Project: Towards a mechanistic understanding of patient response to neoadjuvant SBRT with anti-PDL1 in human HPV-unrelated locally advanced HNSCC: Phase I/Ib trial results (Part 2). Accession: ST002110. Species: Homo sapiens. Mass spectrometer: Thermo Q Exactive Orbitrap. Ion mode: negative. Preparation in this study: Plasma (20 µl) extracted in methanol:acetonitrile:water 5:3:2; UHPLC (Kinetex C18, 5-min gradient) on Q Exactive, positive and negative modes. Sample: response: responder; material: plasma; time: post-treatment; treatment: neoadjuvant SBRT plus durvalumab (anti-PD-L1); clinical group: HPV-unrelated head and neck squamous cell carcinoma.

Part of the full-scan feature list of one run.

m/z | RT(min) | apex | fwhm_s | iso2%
182.988 | 0.86 | 1.5e4 | 11 | -
192.022 | 0.86 | 1.3e4 | 20 | -
213.001 | 0.86 | 1.3e4 | 10 | -
98.965 | 0.86 | 8.5e3 | 14 | -
136.961 | 0.86 | 8.2e3 | 10 | -
162.892 | 0.87 | 1.5e5 | 56 | -
160.892 | 0.87 | 1.0e5 | 57 | -
159.893 | 0.87 | 9.7e4 | 56 | -
161.893 | 0.87 | 6.2e4 | 56 | -
383.987 | 0.87 | 3.2e4 | 12 | -
181.050 | 0.87 | 2.3e4 | 3 | -
345.999 | 0.87 | 8.7e3 | 13 | -
248.054 | 0.87 | 9.8e4 | 3 | -
135.030 | 0.87 | 7.2e4 | 3 | -
202.048 | 0.87 | 6.1e4 | 3 | -
243.062 | 0.87 | 3.4e4 | 3 | -
238.025 | 0.87 | 3.0e4 | 3 | -
270.036 | 0.87 | 2.3e4 | 3 | -
264.028 | 0.87 | 2.1e4 | 3 | -
151.025 | 0.87 | 1.9e4 | 3 | -
120.011 | 0.87 | 6.1e3 | 3 | -
198.074 | 0.88 | 1.5e5 | 3 | -
170.079 | 0.88 | 3.2e4 | 3 | -
238.067 | 0.88 | 2.5e4 | 3 | -
214.048 | 0.88 | 1.9e4 | 3 | -
188.045 | 0.88 | 1.6e4 | 3 | -
401.953 | 0.88 | 1.2e4 | 13 | -
195.065 | 0.88 | 9.5e3 | 9 | -
134.972 | 0.89 | 2.6e4 | 17 | -
188.905 | 0.89 | 1.5e4 | 12 | -
90.934 | 0.89 | 1.3e4 | 12 | -
292.945 | 0.91 | 5.0e3 | 4 | -
91.029 | 0.92 | 1.1e5 | 6 | -
164.894 | 0.92 | 5.7e4 | 55 | -
344.998 | 0.92 | 4.3e4 | 21 | -
344.005 | 0.92 | 4.3e4 | 29 | -
143.914 | 0.92 | 2.2e4 | 15 | -
194.905 | 0.92 | 2.0e4 | 26 | -
285.989 | 0.92 | 1.3e4 | 17 | -
173.056 | 0.92 | 8.1e3 | 16 | -
